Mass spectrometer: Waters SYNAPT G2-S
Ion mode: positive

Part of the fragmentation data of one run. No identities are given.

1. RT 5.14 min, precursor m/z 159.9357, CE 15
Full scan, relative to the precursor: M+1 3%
VS above 50% of base peak: 131.037 / 133.053 / 152.752

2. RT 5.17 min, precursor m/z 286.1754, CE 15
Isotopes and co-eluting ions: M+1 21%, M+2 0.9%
VS above 50% of base peak: 238.210
S 15-50%: 116.873 / 122.963 / 132.892 / 134.888 / 137.049 / 148.908 / 155.996 / 157.043 / 160.978 / 166.919 / 174.887 / 180.001 / 185.027 / 187.124 / 230.114 / 256.930
M 4-15%: 159.970

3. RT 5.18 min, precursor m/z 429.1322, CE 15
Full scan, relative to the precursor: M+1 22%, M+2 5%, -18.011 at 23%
VS above 50% of base peak: 253.115
S 15-50%: 107.076 / 222.053 / 253.122 / 254.120 / 255.075 / 284.783 / 389.775
M 4-15%: 140.979 / 158.080 / 172.846 / 200.155 / 209.032 / 227.016 / 245.761 / 253.093 / 273.777 / 294.788

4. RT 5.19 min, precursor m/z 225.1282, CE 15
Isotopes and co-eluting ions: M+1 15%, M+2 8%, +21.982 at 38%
VS above 50% of base peak: 149.084
S 15-50%: 111.032 / 111.073 / 130.054 / 134.084 / 149.047 / 150.902 / 151.883 / 159.098 / 161.069 / 169.083 / 183.058 / 195.081 / 208.925 / 210.101 / 221.982 / 225.126 / 225.132

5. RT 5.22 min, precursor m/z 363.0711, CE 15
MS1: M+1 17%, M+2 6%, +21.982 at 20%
VS above 50% of base peak: 205.986 / 206.057 / 209.925 / 281.027
S 15-50%: 166.920 / 199.002 / 201.865 / 202.101 / 207.927 / 219.786 / 221.039 / 231.998 / 237.068 / 253.987 / 258.056 / 279.875 / 280.885 / 319.335

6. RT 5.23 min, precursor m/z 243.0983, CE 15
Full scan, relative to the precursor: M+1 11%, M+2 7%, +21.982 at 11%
VS above 50% of base peak: 104.986 / 116.049 / 116.965 / 128.049 / 131.972 / 147.968 / 151.044 / 186.051 / 197.057 / 201.072 / 202.942 / 205.002 / 231.044
S 15-50%: 107.942 / 122.900 / 149.894 / 185.873 / 203.092

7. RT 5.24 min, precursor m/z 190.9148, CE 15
VS above 50% of base peak: 133.021 / 135.035 / 149.083 / 152.989 / 157.054

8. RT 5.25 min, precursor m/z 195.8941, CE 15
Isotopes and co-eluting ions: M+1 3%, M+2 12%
VS above 50% of base peak: 107.074 / 136.061 / 156.974 / 181.049

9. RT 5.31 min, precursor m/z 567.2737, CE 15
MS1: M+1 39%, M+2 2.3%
VS above 50% of base peak: 391.242
S 15-50%: 392.246 / 567.272

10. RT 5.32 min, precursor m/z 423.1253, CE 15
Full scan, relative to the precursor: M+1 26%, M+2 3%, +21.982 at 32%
VS above 50% of base peak: 229.086
S 15-50%: 247.100 / 249.083 / 404.848
M 4-15%: 143.087 / 158.932 / 185.059 / 191.061 / 205.084 / 215.062 / 230.089 / 233.012 / 239.146 / 247.130 / 248.104 / 249.107 / 263.863 / 318.165

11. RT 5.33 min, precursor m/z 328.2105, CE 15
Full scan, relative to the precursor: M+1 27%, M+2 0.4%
VS above 50% of base peak: 125.094 / 125.098 / 328.208
S 15-50%: 107.082 / 107.085 / 126.099 / 133.066 / 141.071 / 178.993 / 184.003 / 185.028 / 210.094 / 227.075 / 227.883 / 230.880 / 245.898 / 304.080 / 311.125

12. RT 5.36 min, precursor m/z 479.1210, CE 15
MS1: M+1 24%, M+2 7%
VS above 50% of base peak: 303.090
S 15-50%: 153.023 / 165.025 / 304.093 / 479.117
M 4-15%: 119.017 / 166.025 / 188.846 / 191.038 / 227.216 / 244.232 / 259.099 / 295.949 / 305.087 / 321.106 / 375.374 / 459.739

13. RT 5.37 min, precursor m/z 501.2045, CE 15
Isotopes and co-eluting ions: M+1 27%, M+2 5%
VS above 50% of base peak: 151.075
S 15-50%: 247.130
M 4-15%: 123.079 / 152.076 / 229.120

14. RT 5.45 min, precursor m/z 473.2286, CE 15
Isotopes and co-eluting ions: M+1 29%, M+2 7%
VS above 50% of base peak: 144.101 / 221.010 / 228.883 / 233.997 / 238.005 / 269.103 / 277.794 / 279.129 / 295.188 / 296.196 / 297.161 / 323.679 / 358.049 / 358.769
S 15-50%: 159.943 / 217.092 / 267.031 / 379.136

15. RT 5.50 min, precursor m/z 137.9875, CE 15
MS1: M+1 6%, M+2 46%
VS above 50% of base peak: 115.055 / 115.146 / 118.262 / 120.044 / 124.764

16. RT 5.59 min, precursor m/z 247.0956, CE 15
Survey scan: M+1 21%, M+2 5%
VS above 50% of base peak: 132.905 / 149.908
S 15-50%: 128.051 / 134.058 / 144.057 / 149.901 / 150.913 / 166.934 / 167.918 / 169.087 / 172.923 / 185.872 / 190.934 / 214.988
M 4-15%: 114.949 / 141.921 / 166.006 / 213.127

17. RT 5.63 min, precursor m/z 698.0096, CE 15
VS above 50% of base peak: 110.071 / 325.719 / 354.139 / 501.209 / 649.505 / 654.265 / 662.268 / 668.255 / 669.503 / 669.764 / 679.066 / 693.745 / 698.006
S 15-50%: 120.080 / 225.080 / 490.950 / 598.950 / 664.240

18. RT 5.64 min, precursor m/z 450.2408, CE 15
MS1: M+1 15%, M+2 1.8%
VS above 50% of base peak: 276.159
S 15-50%: 123.044
M 4-15%: 138.091 / 154.121 / 203.070 / 274.142 / 277.161 / 277.176 / 450.244

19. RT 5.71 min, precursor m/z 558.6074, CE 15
VS above 50% of base peak: 268.080 / 362.182
S 15-50%: 108.085 / 120.083 / 222.073 / 223.078 / 293.147 / 293.184 / 294.125 / 295.098 / 303.126 / 318.113 / 352.197 / 371.093 / 419.015 / 434.095 / 497.993 / 502.859

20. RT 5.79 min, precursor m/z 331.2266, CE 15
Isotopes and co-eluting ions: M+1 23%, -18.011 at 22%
VS above 50% of base peak: 144.101 / 154.006 / 163.944 / 165.865 / 168.079 / 180.810 / 181.022 / 194.103 / 221.153 / 225.969 / 231.129 / 245.084 / 252.148 / 260.835 / 269.153 / 273.128 / 285.963
S 15-50%: 124.018

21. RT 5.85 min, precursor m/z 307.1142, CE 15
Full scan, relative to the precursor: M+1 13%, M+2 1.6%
VS above 50% of base peak: 156.078
S 15-50%: 113.029 / 121.092 / 138.089 / 154.062 / 169.125 / 180.137 / 189.125 / 197.080 / 202.079 / 204.038 / 204.119 / 210.263 / 218.121 / 229.126 / 230.098 / 245.104 / 250.897

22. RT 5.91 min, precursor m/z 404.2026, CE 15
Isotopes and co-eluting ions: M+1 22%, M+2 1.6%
VS above 50% of base peak: 232.973 / 274.077
S 15-50%: 146.957 / 151.041 / 151.062 / 159.040 / 176.043 / 189.964 / 220.081 / 231.042 / 243.873 / 264.821 / 266.916 / 276.001 / 285.002 / 344.049 / 344.100 / 347.023

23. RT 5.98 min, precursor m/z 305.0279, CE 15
VS above 50% of base peak: 180.060
S 15-50%: 120.053 / 138.060
M 4-15%: 121.062 / 122.062 / 122.947 / 135.067 / 144.999 / 162.051 / 162.055 / 171.043 / 171.220 / 174.055 / 181.062 / 181.067 / 186.998 / 215.991 / 219.254

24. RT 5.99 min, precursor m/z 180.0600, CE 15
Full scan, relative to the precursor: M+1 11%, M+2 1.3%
VS above 50% of base peak: 120.054
S 15-50%: 121.059 / 122.062 / 180.060
M 4-15%: 103.030 / 105.046 / 106.043 / 115.025 / 135.074 / 136.082 / 162.056 / 162.992 / 165.034

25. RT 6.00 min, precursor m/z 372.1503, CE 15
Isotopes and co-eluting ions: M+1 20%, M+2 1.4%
VS above 50% of base peak: 176.921 / 259.977 / 288.014
S 15-50%: 127.928 / 140.977 / 171.079 / 181.965 / 195.976 / 208.993 / 209.002 / 219.963 / 227.011 / 228.100 / 238.018 / 259.971 / 272.153 / 280.289 / 332.018

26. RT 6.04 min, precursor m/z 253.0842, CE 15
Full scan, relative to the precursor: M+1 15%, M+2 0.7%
VS above 50% of base peak: 100.892 / 115.019 / 118.046 / 123.054 / 128.034 / 131.928 / 132.897 / 134.981 / 141.039 / 150.000 / 150.879 / 152.986 / 171.077 / 173.088 / 184.021 / 191.062 / 196.092 / 210.057

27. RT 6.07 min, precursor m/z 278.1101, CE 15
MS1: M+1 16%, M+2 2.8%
VS above 50% of base peak: 200.966
S 15-50%: 119.040 / 158.995 / 170.966 / 182.964 / 237.032
M 4-15%: 125.849 / 133.861 / 145.044 / 149.003 / 159.020 / 165.006 / 167.848 / 187.956 / 192.975 / 199.953 / 201.969 / 209.050

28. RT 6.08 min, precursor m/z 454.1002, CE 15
VS above 50% of base peak: 279.043 / 279.049
S 15-50%: 277.065 / 277.071 / 279.084 / 280.086
M 4-15%: 167.009 / 189.056 / 261.986 / 278.068 / 278.998 / 279.992 / 280.048 / 280.057 / 313.029 / 328.314 / 341.044 / 343.236

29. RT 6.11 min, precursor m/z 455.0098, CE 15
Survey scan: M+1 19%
VS above 50% of base peak: 279.047
S 15-50%: 279.084 / 280.052
M 4-15%: 161.852 / 171.058 / 278.073 / 279.070 / 279.091 / 280.088 / 281.004 / 310.082 / 455.009

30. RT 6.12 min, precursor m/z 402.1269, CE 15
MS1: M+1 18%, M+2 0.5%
VS above 50% of base peak: 115.009 / 116.019 / 122.057 / 129.019 / 130.001 / 144.045 / 147.009 / 173.041 / 183.042 / 227.031 / 244.922 / 267.939 / 272.019 / 279.949 / 280.834 / 315.327 / 339.096
S 15-50%: 122.994

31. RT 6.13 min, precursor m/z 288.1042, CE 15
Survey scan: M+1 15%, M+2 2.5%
VS above 50% of base peak: 115.010 / 137.006 / 202.990
S 15-50%: 130.998 / 142.995 / 159.989 / 187.972 / 203.997
M 4-15%: 103.016 / 117.997 / 121.989 / 132.006 / 133.009 / 135.065 / 147.023 / 160.995 / 170.977 / 175.008

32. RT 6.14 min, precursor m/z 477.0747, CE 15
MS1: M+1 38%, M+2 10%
VS above 50% of base peak: 200.976
S 15-50%: 115.010 / 142.993 / 217.077 / 287.015 / 301.022 / 302.112 / 305.032 / 315.008 / 330.053 / 477.070
M 4-15%: 229.004 / 262.961 / 262.970 / 300.017 / 302.054 / 305.051 / 416.002

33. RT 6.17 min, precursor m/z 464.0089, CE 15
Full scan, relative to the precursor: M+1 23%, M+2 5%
VS above 50% of base peak: 202.991 / 288.047
S 15-50%: 137.006 / 289.050
M 4-15%: 115.010 / 142.994 / 159.990 / 175.008 / 203.995

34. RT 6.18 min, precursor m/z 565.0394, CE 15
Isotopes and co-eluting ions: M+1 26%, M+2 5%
VS above 50% of base peak: 389.076 / 565.039
S 15-50%: 390.080
M 4-15%: 269.088 / 374.946 / 391.086 / 449.920
W below 4%: 507.064

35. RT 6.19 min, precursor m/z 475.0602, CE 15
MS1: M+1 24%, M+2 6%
VS above 50% of base peak: 475.060
S 15-50%: 253.044
M 4-15%: 121.980 / 130.035 / 144.046 / 151.052 / 174.971
W below 4%: 123.069 / 152.057 / 162.047 / 169.057 / 254.046 / 256.049 / 256.055 / 298.085 / 302.015 / 314.107 / 346.070

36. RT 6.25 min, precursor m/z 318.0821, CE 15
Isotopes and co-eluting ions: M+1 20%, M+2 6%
VS above 50% of base peak: 120.043 / 135.063 / 136.029 / 145.040 / 162.047 / 163.083 / 185.058 / 187.076 / 191.028
S 15-50%: 100.859 / 107.047 / 108.048 / 121.016 / 131.999 / 149.074 / 159.053 / 190.958 / 205.080

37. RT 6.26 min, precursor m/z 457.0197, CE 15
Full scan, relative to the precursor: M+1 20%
VS above 50% of base peak: 281.060
S 15-50%: 282.063
M 4-15%: 316.044 / 457.018

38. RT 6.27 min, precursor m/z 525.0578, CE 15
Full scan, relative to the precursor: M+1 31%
VS above 50% of base peak: 348.078
S 15-50%: 102.051 / 301.095 / 319.100 / 333.109 / 349.081 / 351.075
M 4-15%: 131.034 / 140.963 / 147.059 / 173.064 / 175.078 / 255.107 / 279.102 / 295.092 / 301.100 / 313.095 / 334.115

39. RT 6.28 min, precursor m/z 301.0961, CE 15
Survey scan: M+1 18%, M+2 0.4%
VS above 50% of base peak: 103.014 / 120.032 / 128.011 / 142.021 / 143.024 / 147.056 / 175.038 / 180.033 / 197.057 / 241.045
S 15-50%: 105.027 / 129.018 / 131.022 / 136.966 / 143.964 / 146.986 / 153.010 / 301.096

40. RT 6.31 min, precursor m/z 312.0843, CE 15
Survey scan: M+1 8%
VS above 50% of base peak: 107.006 / 109.058 / 144.044 / 151.052
S 15-50%: 105.027 / 107.041 / 108.002 / 121.053 / 122.055 / 123.068 / 130.025 / 131.034 / 132.039 / 133.046 / 133.050 / 145.048 / 149.035 / 253.042

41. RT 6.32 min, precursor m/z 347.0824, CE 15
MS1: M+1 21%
VS above 50% of base peak: 119.039 / 121.018 / 149.073 / 243.077 / 329.076 / 347.084
S 15-50%: 121.052 / 133.011 / 135.065 / 143.027 / 145.044 / 155.023 / 159.056 / 175.044 / 199.069 / 269.079 / 311.085 / 329.083

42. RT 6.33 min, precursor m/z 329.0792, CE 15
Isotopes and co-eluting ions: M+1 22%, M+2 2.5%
VS above 50% of base peak: 105.030 / 115.921 / 131.033 / 135.029 / 144.025 / 145.042 / 147.061 / 184.046 / 195.039 / 196.024 / 200.979 / 209.049 / 232.036 / 238.012 / 244.944 / 252.995 / 275.103
S 15-50%: 144.041

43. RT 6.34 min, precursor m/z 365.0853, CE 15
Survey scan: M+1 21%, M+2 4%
VS above 50% of base peak: 202.989
S 15-50%: 115.009 / 137.005 / 288.044
M 4-15%: 116.016 / 132.007 / 142.991 / 144.001 / 147.024 / 152.045 / 159.988 / 170.975 / 170.979 / 171.979 / 175.007 / 187.971 / 203.082 / 203.993

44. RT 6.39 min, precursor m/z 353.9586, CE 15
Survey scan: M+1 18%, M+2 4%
VS above 50% of base peak: 188.979 / 274.034
S 15-50%: 115.008 / 133.013 / 146.984 / 160.996 / 170.975
M 4-15%: 105.028 / 122.994 / 134.044 / 142.991 / 146.991 / 152.045 / 161.998 / 189.983 / 275.039 / 278.065 / 353.962

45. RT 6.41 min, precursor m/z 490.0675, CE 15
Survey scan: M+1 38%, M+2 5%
VS above 50% of base peak: 168.997 / 228.994
S 15-50%: 112.029 / 141.013 / 196.983 / 201.013 / 229.998 / 314.049 / 490.069
M 4-15%: 142.015 / 164.043 / 196.978 / 202.013 / 297.044 / 314.056 / 327.916 / 409.086 / 414.171

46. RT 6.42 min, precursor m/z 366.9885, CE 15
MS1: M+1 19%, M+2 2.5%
VS above 50% of base peak: 202.989
S 15-50%: 115.008 / 159.988 / 203.991 / 288.041
M 4-15%: 117.024 / 128.009 / 130.997 / 132.003 / 135.064 / 137.006 / 142.994 / 148.055 / 151.039 / 170.977 / 184.939 / 203.140 / 206.988

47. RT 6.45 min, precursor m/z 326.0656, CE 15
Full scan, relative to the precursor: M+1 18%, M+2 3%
VS above 50% of base peak: 165.025 / 183.028 / 206.986
S 15-50%: 143.030 / 144.044 / 161.987 / 180.932 / 230.204 / 231.046 / 285.992
M 4-15%: 109.060 / 109.936 / 117.023 / 185.035 / 267.014 / 268.939 / 281.015 / 285.945

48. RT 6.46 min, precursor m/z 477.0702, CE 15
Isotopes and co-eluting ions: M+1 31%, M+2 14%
VS above 50% of base peak: 302.054
S 15-50%: 122.994 / 255.058 / 303.057 / 477.070
M 4-15%: 112.032 / 130.035 / 130.996 / 135.064 / 141.015 / 142.017 / 153.065 / 180.068 / 214.986 / 215.025 / 232.048 / 300.036 / 304.064

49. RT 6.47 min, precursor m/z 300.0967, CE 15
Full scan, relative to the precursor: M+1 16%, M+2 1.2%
VS above 50% of base peak: 144.044 / 243.064
S 15-50%: 105.029 / 115.009 / 123.068 / 129.026 / 131.035 / 158.980 / 164.042 / 170.973
M 4-15%: 107.045 / 130.032 / 138.035 / 142.992 / 181.026 / 183.010 / 227.088 / 241.046

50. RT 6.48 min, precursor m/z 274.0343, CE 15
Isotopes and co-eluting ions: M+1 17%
VS above 50% of base peak: 152.957
S 15-50%: 105.032 / 119.001 / 129.018 / 130.028 / 145.008 / 146.983 / 153.960 / 165.024 / 199.068 / 200.969 / 230.010
M 4-15%: 128.012 / 188.980 / 190.012 / 203.061 / 228.000 / 260.991

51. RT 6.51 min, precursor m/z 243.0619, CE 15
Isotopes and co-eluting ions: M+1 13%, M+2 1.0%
VS above 50% of base peak: 132.110 / 155.024
S 15-50%: 105.029 / 112.979 / 118.016 / 120.039 / 131.897 / 146.048 / 154.111 / 172.050 / 173.039 / 192.097 / 201.018 / 207.032 / 208.144 / 209.046 / 214.998 / 215.993

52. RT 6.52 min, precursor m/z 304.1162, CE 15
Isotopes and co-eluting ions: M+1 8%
VS above 50% of base peak: 123.032 / 205.987 / 236.225 / 244.060 / 302.109
S 15-50%: 128.013 / 129.016 / 131.035 / 137.004 / 145.049 / 166.016 / 179.000 / 181.030 / 192.883 / 203.008 / 219.029 / 244.070 / 263.079

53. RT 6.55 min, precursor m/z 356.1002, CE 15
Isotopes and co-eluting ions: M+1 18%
VS above 50% of base peak: 135.065 / 153.070
S 15-50%: 109.052 / 118.020 / 131.023 / 143.031 / 144.048 / 146.988 / 169.035 / 193.932 / 201.785 / 202.993 / 218.022 / 219.036 / 232.030 / 249.953 / 294.947 / 342.175

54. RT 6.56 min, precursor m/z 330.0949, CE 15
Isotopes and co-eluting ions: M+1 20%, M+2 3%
VS above 50% of base peak: 107.045 / 111.037 / 129.020 / 133.048 / 155.030 / 163.928 / 185.066 / 186.901 / 192.020 / 198.964 / 202.997 / 207.035 / 216.029 / 220.949 / 227.053 / 263.035 / 263.076 / 326.982

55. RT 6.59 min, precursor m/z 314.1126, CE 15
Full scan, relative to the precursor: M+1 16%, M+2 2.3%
VS above 50% of base peak: 135.065 / 141.017 / 210.256 / 255.063 / 314.113
S 15-50%: 105.031 / 109.060 / 118.021 / 129.017 / 143.032 / 144.047 / 145.054 / 159.058 / 166.882 / 195.001 / 203.031 / 229.002 / 254.051

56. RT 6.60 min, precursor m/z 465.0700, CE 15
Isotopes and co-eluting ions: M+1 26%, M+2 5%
VS above 50% of base peak: 289.030
S 15-50%: 271.099 / 271.106 / 272.059 / 289.106 / 290.035 / 465.069 / 465.076
M 4-15%: 145.043 / 189.058 / 211.071 / 225.076 / 235.058 / 274.067 / 279.994 / 286.882 / 333.029 / 445.818

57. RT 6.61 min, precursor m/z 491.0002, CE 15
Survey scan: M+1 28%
VS above 50% of base peak: 311.971 / 315.039
S 15-50%: 112.033 / 147.060 / 184.921 / 257.069 / 261.086 / 314.054 / 314.240 / 315.070 / 316.031 / 323.005 / 329.935 / 329.943 / 363.110 / 391.897 / 435.107 / 491.008

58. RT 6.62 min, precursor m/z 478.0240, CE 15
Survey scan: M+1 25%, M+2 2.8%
VS above 50% of base peak: 148.020 / 302.059 / 303.039 / 304.073 / 333.018
S 15-50%: 120.035 / 255.014 / 262.008 / 273.020 / 285.074 / 286.095 / 315.012 / 316.024 / 334.018
M 4-15%: 122.997 / 200.033 / 274.018 / 306.090

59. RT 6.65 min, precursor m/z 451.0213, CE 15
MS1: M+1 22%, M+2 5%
VS above 50% of base peak: 257.052 / 257.058 / 275.058
S 15-50%: 105.029 / 122.056 / 148.063 / 169.042 / 198.940 / 211.036 / 258.059 / 259.057 / 275.053 / 276.054 / 276.062 / 277.032 / 373.021 / 436.117 / 451.024

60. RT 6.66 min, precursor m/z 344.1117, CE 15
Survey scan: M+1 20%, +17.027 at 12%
VS above 50% of base peak: 344.113
S 15-50%: 120.035 / 123.072 / 125.991 / 144.049 / 144.992 / 145.999 / 146.004 / 182.033 / 184.958 / 185.986 / 187.036 / 207.039 / 238.024 / 239.024 / 240.141 / 248.966 / 257.034
